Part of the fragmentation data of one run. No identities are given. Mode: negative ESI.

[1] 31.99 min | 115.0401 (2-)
71.0498 = 100, 115.0401 = 51, 59.0133 = 25, 71.0135 = 12,
97.0296 = 11, 73.0404 = 6, 73.0290 = 4, 102.5456 = 3,
61.3093 = 3, 82.7709 = 3, 83.8971 = 3, 55.6776 = 3,
70.1423 = 3, 70.7511 = 3, 95.8200 = 3, 50.2605 = 3,
102.1490 = 3, 101.5879 = 3, 89.3804 = 2, 72.4672 = 2,
57.5658 = 2, 102.7327 = 2, 84.1218 = 2, 56.3047 = 2

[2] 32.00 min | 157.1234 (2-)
157.1234 = 100, 114.9888 = 14, 97.0658 = 11, 59.0132 = 10,
75.0084 = 8, 139.0764 = 4, 113.0972 = 3, 113.0609 = 3,
57.0341 = 2, 159.0160 = 2, 87.4042 = 2, 139.3438 = 2,
111.0815 = 2, 158.9824 = 2, 58.5198 = 2, 83.0787 = 1,
104.9809 = 1, 128.0445 = 1, 105.3656 = 1, 70.9261 = 1,
55.3996 = 1, 74.2087 = 1, 73.4486 = 1, 50.6570 = 1,
53.8079 = 1, 57.1288 = 1, 53.0136 = 1, 53.4461 = 1

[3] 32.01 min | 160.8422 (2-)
160.8423 = 100, 160.8929 = 2, 160.9145 = 1

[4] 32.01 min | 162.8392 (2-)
162.8392 = 100, 162.8934 = 2

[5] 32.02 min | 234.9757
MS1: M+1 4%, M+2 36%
59.0133 = 100, 131.9727 = 8, 175.9627 = 7

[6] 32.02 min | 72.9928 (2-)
72.9927 = 100, 74.5478 = 1, 79.0351 = 1, 71.2022 = 1,
63.0873 = 1, 61.8100 = 1, 67.2741 = 1

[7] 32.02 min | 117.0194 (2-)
73.0291 = 100, 117.0194 = 27, 99.0088 = 9, 59.0133 = 5,
71.0498 = 2

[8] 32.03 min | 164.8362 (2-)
164.8362 = 100, 93.0342 = 1, 177.0947 = 1, 167.0131 = 1

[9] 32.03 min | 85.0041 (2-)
85.0042 = 100, 57.9928 = 8, 91.1900 = 2, 74.1685 = 2,
70.3651 = 1, 71.3640 = 1, 100.2762 = 1, 50.9368 = 1,
82.7171 = 1, 82.5035 = 1, 54.2550 = 1, 53.9007 = 1

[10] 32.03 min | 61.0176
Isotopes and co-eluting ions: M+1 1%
61.0176 = 100, 60.9881 = 7, 60.9926 = 4

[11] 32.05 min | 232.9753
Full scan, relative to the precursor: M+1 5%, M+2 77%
59.0133 = 100, 188.9857 = 7

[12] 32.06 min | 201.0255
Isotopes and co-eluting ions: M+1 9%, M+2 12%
59.0133 = 100, 157.0357 = 10, 201.0257 = 7, 125.0972 = 4,
159.0151 = 3

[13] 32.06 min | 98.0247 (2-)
98.0247 = 100, 119.0273 = 1, 93.8757 = 1, 117.9873 = 1,
87.5622 = 1, 87.9324 = 1, 71.3931 = 1, 113.1537 = 1,
55.4823 = 1, 53.8795 = 1, 67.0752 = 1, 70.7896 = 1,
56.3959 = 1, 66.4771 = 1, 50.2241 = 1, 51.4903 = 1

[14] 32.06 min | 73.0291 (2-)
73.0291 = 100, 76.3714 = 1, 64.0013 = 1, 58.6497 = 1,
68.2202 = 1

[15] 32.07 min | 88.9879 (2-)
59.0133 = 100, 60.9926 = 36, 88.9879 = 26, 91.6327 = 7,
97.4576 = 5, 71.0135 = 4, 66.4689 = 4, 66.2724 = 4,
74.1457 = 4, 65.9996 = 4, 71.6853 = 4, 85.8086 = 4,
72.8912 = 4, 73.4435 = 4, 69.1002 = 4, 56.8554 = 4,
107.9958 = 4, 67.7525 = 3, 58.3291 = 3, 53.0080 = 3,
70.6182 = 3, 54.3030 = 3, 87.1815 = 3, 53.6134 = 3

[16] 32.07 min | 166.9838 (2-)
166.9839 = 100, 148.9733 = 70, 138.9526 = 6, 184.9944 = 5,
170.6343 = 2, 129.5001 = 1

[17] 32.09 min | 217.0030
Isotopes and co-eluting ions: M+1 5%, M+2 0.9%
59.0133 = 100, 174.9926 = 42, 217.0031 = 9

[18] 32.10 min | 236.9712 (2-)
59.0133 = 100, 194.9818 = 44, 133.9682 = 10, 176.9711 = 7,
177.9578 = 5

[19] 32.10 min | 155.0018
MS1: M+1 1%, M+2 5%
139.8921 = 100, 111.0453 = 95, 72.9928 = 91, 96.0092 = 78,
121.0310 = 76, 137.0246 = 71, 137.1363 = 70, 108.0629 = 69,
135.1046 = 68, 68.9007 = 67, 51.9976 = 61, 62.0301 = 56

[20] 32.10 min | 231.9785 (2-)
59.0133 = 100, 187.9888 = 9

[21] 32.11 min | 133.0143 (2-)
115.0037 = 100, 133.0144 = 43, 71.0135 = 42, 72.9927 = 12,
89.0244 = 8, 59.0132 = 6, 75.0084 = 2

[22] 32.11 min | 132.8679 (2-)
132.8680 = 100, 115.0037 = 83, 71.0135 = 34, 72.9927 = 11,
89.0244 = 7, 59.0132 = 3

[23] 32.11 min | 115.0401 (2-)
71.0498 = 100, 115.0402 = 53, 59.0132 = 16, 97.0295 = 12,
71.0134 = 11, 73.0402 = 5, 73.0291 = 3, 102.6350 = 3,
75.0083 = 2, 70.4115 = 2, 75.2991 = 2, 108.8658 = 2,
74.3891 = 2, 72.9928 = 2, 90.3219 = 2, 60.2609 = 2,
66.6352 = 2, 63.5513 = 2, 75.2323 = 2

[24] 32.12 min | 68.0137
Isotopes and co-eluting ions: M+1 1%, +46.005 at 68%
68.0137 = 100, 50.0029 = 56, 65.9980 = 3

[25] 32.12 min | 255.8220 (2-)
219.8456 = 100

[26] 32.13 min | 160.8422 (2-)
160.8423 = 100, 160.8930 = 1, 160.9142 = 1

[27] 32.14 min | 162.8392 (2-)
162.8392 = 100, 119.0502 = 1

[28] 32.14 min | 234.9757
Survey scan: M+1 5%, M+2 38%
59.0133 = 100, 131.9727 = 8, 175.9626 = 7

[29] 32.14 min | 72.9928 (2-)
72.9927 = 100, 58.3931 = 1, 61.4522 = 1, 67.0855 = 1,
66.9138 = 1, 74.7840 = 1, 66.7219 = 1, 51.1651 = 1

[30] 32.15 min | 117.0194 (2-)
73.0291 = 100, 117.0194 = 27, 99.0088 = 8, 59.0133 = 3

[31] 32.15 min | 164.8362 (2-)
164.8362 = 100, 93.0347 = 1, 109.2659 = 1

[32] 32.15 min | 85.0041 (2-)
85.0042 = 100, 57.9928 = 10, 95.8486 = 1, 92.7749 = 1,
88.5663 = 1, 98.9551 = 1, 102.2533 = 1, 80.2781 = 1,
69.5964 = 1, 78.2146 = 1, 51.6166 = 1, 68.2768 = 1,
50.0443 = 1

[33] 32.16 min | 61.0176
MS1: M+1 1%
61.0176 = 100, 60.9880 = 7, 60.9926 = 4

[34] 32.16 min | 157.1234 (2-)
157.1235 = 100, 114.9887 = 9, 59.0132 = 9, 139.0765 = 9,
113.0973 = 8, 97.0658 = 7, 113.0607 = 4, 75.0084 = 4,
145.6070 = 2, 128.1298 = 2, 105.6278 = 2, 59.7928 = 1,
72.3848 = 1, 57.0339 = 1, 82.3831 = 1, 75.1029 = 1,
97.5018 = 1, 108.8959 = 1, 51.7765 = 1, 90.5797 = 1,
50.1313 = 1

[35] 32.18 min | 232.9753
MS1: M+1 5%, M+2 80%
59.0133 = 100, 188.9857 = 6

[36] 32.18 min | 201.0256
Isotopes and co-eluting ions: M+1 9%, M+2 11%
59.0133 = 100, 157.0358 = 8, 201.0257 = 7, 159.0150 = 3,
125.0972 = 3

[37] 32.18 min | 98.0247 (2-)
98.0247 = 100, 119.5798 = 1, 102.4484 = 1, 75.0683 = 1,
106.2009 = 1, 75.1300 = 1, 66.4155 = 1, 72.1854 = 1,
67.4716 = 1, 55.5688 = 1, 52.3712 = 1, 59.1796 = 1,
59.1732 = 1, 50.6766 = 1, 57.0300 = 1, 50.1721 = 1,
51.2680 = 1

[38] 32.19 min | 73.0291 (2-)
73.0291 = 100, 67.0215 = 1, 68.0340 = 1, 68.6605 = 1

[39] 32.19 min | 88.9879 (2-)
59.0133 = 100, 60.9925 = 49, 88.9877 = 28, 87.0090 = 6,
67.4740 = 6, 56.6086 = 5, 63.4617 = 5, 106.0121 = 5,
60.8013 = 5, 94.7239 = 5, 73.2981 = 4, 60.1962 = 4,
56.1953 = 4

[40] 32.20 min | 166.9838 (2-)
166.9839 = 100, 148.9733 = 87, 138.9524 = 3, 91.6334 = 3,
123.0815 = 2, 184.9943 = 2

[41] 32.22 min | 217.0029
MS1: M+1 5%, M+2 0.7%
59.0133 = 100, 174.9926 = 44, 217.0031 = 10

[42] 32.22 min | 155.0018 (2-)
111.0817 = 100, 113.0610 = 88, 172.9581 = 85, 139.8296 = 74,
169.3456 = 67, 134.4933 = 63, 173.7457 = 61, 106.4739 = 58,
79.6831 = 57, 59.0133 = 53, 59.2023 = 52, 79.2923 = 52,
56.8389 = 51, 58.0961 = 50

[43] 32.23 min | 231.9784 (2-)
59.0133 = 100, 187.9887 = 9

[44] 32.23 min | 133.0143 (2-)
115.0037 = 100, 133.0143 = 43, 71.0134 = 39, 72.9927 = 11,
89.0242 = 7, 59.0132 = 4, 75.0084 = 3

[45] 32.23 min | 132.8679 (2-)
132.8680 = 100, 115.0037 = 86, 71.0134 = 39, 72.9927 = 12,
89.0242 = 7, 59.0132 = 4, 91.6328 = 3

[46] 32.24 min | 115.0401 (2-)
71.0498 = 100, 115.0401 = 54, 97.0294 = 19, 59.0132 = 14,
71.0134 = 11, 73.0404 = 3, 108.7944 = 3, 64.2641 = 3,
93.7067 = 2, 73.0291 = 2, 117.6882 = 2, 92.8080 = 2,
90.4205 = 2, 71.3153 = 2, 119.7303 = 2, 98.5367 = 2,
72.3414 = 2, 69.0265 = 2, 55.8208 = 2, 57.3542 = 2

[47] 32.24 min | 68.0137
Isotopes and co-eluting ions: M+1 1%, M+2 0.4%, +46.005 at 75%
68.0137 = 100, 50.0029 = 57, 65.9980 = 2

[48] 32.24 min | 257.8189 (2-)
221.8425 = 100, 219.8456 = 48

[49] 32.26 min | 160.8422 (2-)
160.8422 = 100, 160.8926 = 1, 160.9142 = 1

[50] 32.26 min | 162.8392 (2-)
162.8392 = 100, 119.0503 = 1

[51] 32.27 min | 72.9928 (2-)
72.9927 = 100, 79.7528 = 1, 82.8128 = 1, 67.2636 = 1,
80.2618 = 1, 63.9445 = 1, 84.0919 = 1, 64.0075 = 1,
59.5224 = 1, 64.4500 = 1

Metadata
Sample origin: Mus musculus
MS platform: Thermo Exactive Plus Orbitrap
Preparation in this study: BMDMs stimulated 9 h, harvested in cold saline; three-phase chloroform/methanol/water extraction, aqueous phase dried; HILIC amide column, Q Exactive Orbitrap, positive and negative mode, data-dependent MS2.
Method: HILIC, negative mode
Treatment: cystine starvation plus LPS
Material: bone marrow-derived macrophages
Time: 9 h
Genotype: wild type
Study: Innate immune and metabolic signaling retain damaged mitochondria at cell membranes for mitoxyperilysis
